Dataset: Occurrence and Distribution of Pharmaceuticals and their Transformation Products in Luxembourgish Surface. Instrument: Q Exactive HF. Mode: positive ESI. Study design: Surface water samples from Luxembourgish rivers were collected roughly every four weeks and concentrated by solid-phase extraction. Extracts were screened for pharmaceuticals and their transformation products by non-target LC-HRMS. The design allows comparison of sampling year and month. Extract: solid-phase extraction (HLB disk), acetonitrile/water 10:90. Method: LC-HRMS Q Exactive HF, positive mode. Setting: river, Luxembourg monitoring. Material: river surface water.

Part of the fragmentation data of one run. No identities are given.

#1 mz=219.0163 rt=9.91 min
mz <- c(159.0134, 144.9977, 219.0168, 173.0290, 130.9819, 141.0006, 95.0493)
ab <- c(100, 29, 11, 8, 7, 6, 5)

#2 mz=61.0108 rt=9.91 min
mz <- c(61.0109, 61.0650, 61.0398, 61.0843, 59.9667)
ab <- c(100, 54, 38, 17, 1)

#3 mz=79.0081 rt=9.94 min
mz <- c(63.9979, 61.0108, 62.0186)
ab <- c(100, 34, 9)

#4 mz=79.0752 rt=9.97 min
mz <- c(63.9979, 61.0108, 62.0186)
ab <- c(100, 34, 9)

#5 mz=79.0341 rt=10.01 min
mz <- c(63.9979, 61.0108, 62.0186)
ab <- c(100, 34, 8)

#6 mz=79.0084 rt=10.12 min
mz <- c(63.9979, 61.0108, 62.0187)
ab <- c(100, 34, 8)

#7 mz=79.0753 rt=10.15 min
mz <- c(63.9979, 61.0108, 62.0187)
ab <- c(100, 34, 8)

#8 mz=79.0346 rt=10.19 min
mz <- c(63.9979, 61.0109, 62.0187)
ab <- c(100, 33, 8)

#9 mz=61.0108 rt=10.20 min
mz <- c(61.0109, 61.0650, 61.0399, 61.0844)
ab <- c(100, 51, 30, 16)

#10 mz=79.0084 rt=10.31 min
mz <- c(63.9978, 61.0108, 62.0186)
ab <- c(100, 35, 8)

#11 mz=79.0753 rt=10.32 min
mz <- c(63.9978, 61.0108, 62.0186)
ab <- c(100, 33, 9)

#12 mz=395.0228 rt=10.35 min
mz <- c(266.9760, 155.0120, 208.9926, 194.9770, 144.9976, 280.9916, 227.0030, 196.9925, 168.9976, 211.0081, 290.9758, 223.0081, 180.9974, 278.9759, 183.0136, 199.0081, 395.0233, 187.0082, 252.9603, 176.9663, 130.9820, 318.9713, 97.0286, 308.9863, 381.0084, 332.9873, 362.9964, 377.1792)
ab <- c(100, 71, 64, 63, 59, 44, 36, 25, 20, 19, 14, 13, 12, 11, 11, 10, 10, 10, 9, 9, 8, 8, 8, 7, 6, 6, 6, 5)

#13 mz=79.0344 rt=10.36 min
mz <- c(63.9979, 61.0108, 62.0186)
ab <- c(100, 35, 9)

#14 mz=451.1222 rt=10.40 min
mz <- c(451.1226, 331.1729, 371.1655)
ab <- c(100, 11, 3)

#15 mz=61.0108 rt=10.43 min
mz <- c(61.0109, 61.0650, 61.0399, 61.0844)
ab <- c(100, 47, 32, 14)

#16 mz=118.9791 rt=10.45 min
mz <- c(91.0544, 104.9636)
ab <- c(100, 6)

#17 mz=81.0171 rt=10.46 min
mz <- c(81.0171, 65.9937, 63.0066, 64.0144, 79.0543)
ab <- c(100, 58, 21, 5, 3)

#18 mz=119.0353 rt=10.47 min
mz <- c(91.0544, 119.0354, 104.9635)
ab <- c(100, 73, 6)

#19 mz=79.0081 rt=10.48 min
mz <- c(63.9979, 61.0108, 62.0186)
ab <- c(100, 35, 8)

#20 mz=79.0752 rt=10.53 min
mz <- c(63.9979, 61.0108, 62.0186)
ab <- c(100, 35, 8)

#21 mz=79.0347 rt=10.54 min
mz <- c(63.9979, 61.0108, 62.0187)
ab <- c(100, 34, 8)

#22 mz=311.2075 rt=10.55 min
mz <- c(177.0914, 247.0969, 99.0443, 219.1021, 293.1161, 265.1067, 233.0810, 293.0998, 205.0863, 265.1211, 223.0962, 135.0804, 229.0865, 175.1122, 161.0965, 95.0857, 251.0915, 163.0755, 235.1443, 275.0555, 203.1065, 159.0810, 191.1064, 237.1125, 165.0549, 221.1166, 109.1014, 69.0701)
ab <- c(100, 94, 79, 77, 69, 68, 64, 62, 61, 59, 58, 57, 57, 53, 51, 50, 49, 48, 48, 42, 42, 42, 42, 41, 40, 40, 40, 39)

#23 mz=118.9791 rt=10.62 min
mz <- c(91.0544, 104.9635)
ab <- c(100, 6)

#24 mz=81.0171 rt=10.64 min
mz <- c(81.0171, 65.9936, 63.0066, 64.0144, 79.0543)
ab <- c(100, 57, 20, 5, 3)

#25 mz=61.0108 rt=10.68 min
mz <- c(61.0109, 61.0650, 61.0399, 61.0843)
ab <- c(100, 47, 28, 14)

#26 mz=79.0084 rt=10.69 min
mz <- c(63.9979, 61.0108, 62.0187)
ab <- c(100, 34, 8)

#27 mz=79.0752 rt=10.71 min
mz <- c(63.9979, 61.0108, 62.0187)
ab <- c(100, 35, 8)

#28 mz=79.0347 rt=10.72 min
mz <- c(63.9979, 61.0108, 62.0187)
ab <- c(100, 34, 9)

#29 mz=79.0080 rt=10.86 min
mz <- c(63.9978, 61.0108, 62.0186)
ab <- c(100, 35, 8)

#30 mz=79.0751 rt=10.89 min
mz <- c(63.9979, 61.0108, 62.0187)
ab <- c(100, 34, 9)
